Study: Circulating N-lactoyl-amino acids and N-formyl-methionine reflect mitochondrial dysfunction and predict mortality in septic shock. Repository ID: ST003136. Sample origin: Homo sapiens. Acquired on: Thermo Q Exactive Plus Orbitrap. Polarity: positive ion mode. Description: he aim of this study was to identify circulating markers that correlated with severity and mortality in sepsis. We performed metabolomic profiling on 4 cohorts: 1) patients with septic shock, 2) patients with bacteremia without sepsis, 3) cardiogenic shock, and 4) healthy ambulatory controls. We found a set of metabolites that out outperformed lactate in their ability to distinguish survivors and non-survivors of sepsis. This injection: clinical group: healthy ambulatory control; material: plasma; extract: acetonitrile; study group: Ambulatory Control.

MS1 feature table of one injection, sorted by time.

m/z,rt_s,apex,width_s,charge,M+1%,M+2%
254.220,229,3.4e5,7,-,-,-
85.028,229,2.2e5,9,-,-,-
329.159,229,2.1e5,6,-,-,-
111.055,229,1.9e5,76,-,-,-
184.060,229,1.8e5,5,-,-,-
128.071,229,1.6e5,39,-,-,-
256.224,229,1.4e5,6,-,-,-
144.982,229,1.1e5,47,-,-,-
93.070,229,1.0e5,10,-,-,-
210.076,229,8.5e4,7,-,-,-
166.050,229,7.4e4,6,-,-,-
81.070,229,6.7e4,17,-,-,-
141.018,229,6.4e4,10,-,-,-
105.070,229,6.3e4,11,-,-,-
146.980,229,6.3e4,30,-,-,-
171.138,229,4.3e4,9,-,-,-
185.056,229,3.2e4,13,-,-,-
150.112,230,5.6e5,6,-,-,-
266.138,230,3.7e5,8,1,15,-
100.022,230,3.6e5,6,-,-,-
100.112,230,3.1e5,24,1,7,-
231.134,230,2.7e5,6,-,-,-
244.065,230,2.2e5,6,-,-,-
337.142,230,1.6e5,34,-,-,-
299.139,230,1.3e5,14,1,19,-
274.118,230,1.1e5,5,-,-,-
269.175,230,6.9e4,5,-,-,-
251.075,230,6.5e4,6,-,-,-
256.100,230,5.1e4,7,-,-,-
243.069,230,4.9e4,6,-,-,-
239.106,230,4.4e4,15,-,-,-
247.168,230,3.8e4,6,-,-,-
129.102,230,3.3e4,29,-,-,-
189.069,230,3.2e4,6,-,-,-
167.045,231,3.1e5,6,-,-,-
162.055,231,2.2e5,6,-,-,-
98.071,231,1.9e5,39,-,-,-
239.058,231,7.9e4,8,-,-,-
269.138,231,7.0e4,5,-,-,-
229.118,231,4.9e4,5,-,-,-
257.226,232,2.7e5,5,-,-,-
453.223,232,1.9e5,8,1,27,-
206.118,232,1.7e5,9,-,-,-
298.114,232,1.6e5,9,-,-,-
269.088,232,1.4e5,9,-,-,-
166.072,232,1.3e5,9,-,-,-
302.196,232,1.1e5,9,-,-,-
267.134,232,9.1e4,5,-,-,-
300.057,232,6.4e4,5,-,-,-
204.044,232,5.3e4,6,-,-,-
222.076,232,3.9e4,8,-,-,-
315.080,232,3.8e4,10,-,-,-
162.022,232,3.5e4,8,-,-,-
158.067,232,3.1e4,9,-,-,-
173.128,234,3.1e5,13,1,9,-
134.060,234,1.5e5,5,-,-,-
256.821,234,7.3e4,16,-,-,-
316.086,234,5.4e4,9,-,-,-
619.286,234,4.4e4,10,-,-,-
310.165,234,3.8e4,6,-,-,-
274.165,234,3.3e4,6,-,-,-
190.061,235,3.5e5,5,-,-,-
301.118,235,2.7e5,17,-,-,-
191.048,235,1.8e5,5,-,-,-
136.050,235,1.4e5,6,-,-,-
263.139,235,9.7e4,8,-,-,-
319.129,235,5.0e4,5,-,-,-
134.027,236,8.4e5,6,1,5,-
80.948,236,7.4e5,14,-,-,-
170.081,236,4.2e5,6,1,8,-
263.103,236,3.3e5,5,1,15,-
162.058,236,3.3e5,6,-,-,-
88.022,236,3.2e5,8,-,-,-
82.945,236,3.0e5,14,-,-,-
237.087,236,2.8e5,5,-,-,-
220.119,236,2.6e5,13,-,-,-
155.045,236,2.4e5,5,-,-,-
224.128,236,2.4e5,8,1,13,-
145.032,236,2.3e5,6,-,-,-
96.922,236,2.3e5,13,-,-,-
104.071,236,2.2e5,49,-,-,-
230.054,236,2.1e5,6,-,-,-
369.152,236,1.7e5,13,-,-,-
172.072,236,1.7e5,6,-,-,-
85.040,236,1.3e5,26,-,-,-
162.076,236,1.3e5,8,-,-,-
182.081,236,1.2e5,18,-,-,-
89.035,236,1.1e5,13,-,-,-
203.081,236,1.1e5,31,-,-,-
137.133,236,1.0e5,5,-,-,-
153.055,236,1.0e5,6,-,-,-
198.862,236,1.0e5,11,-,-,-
186.112,236,9.4e4,16,-,-,-
196.865,236,8.6e4,13,-,-,-
172.133,236,7.4e4,9,-,-,-
98.919,236,7.4e4,13,-,-,-
138.906,236,6.6e4,11,-,-,-
363.237,236,6.6e4,5,-,-,-
223.108,236,6.4e4,5,-,-,-
378.176,236,6.3e4,6,-,-,-
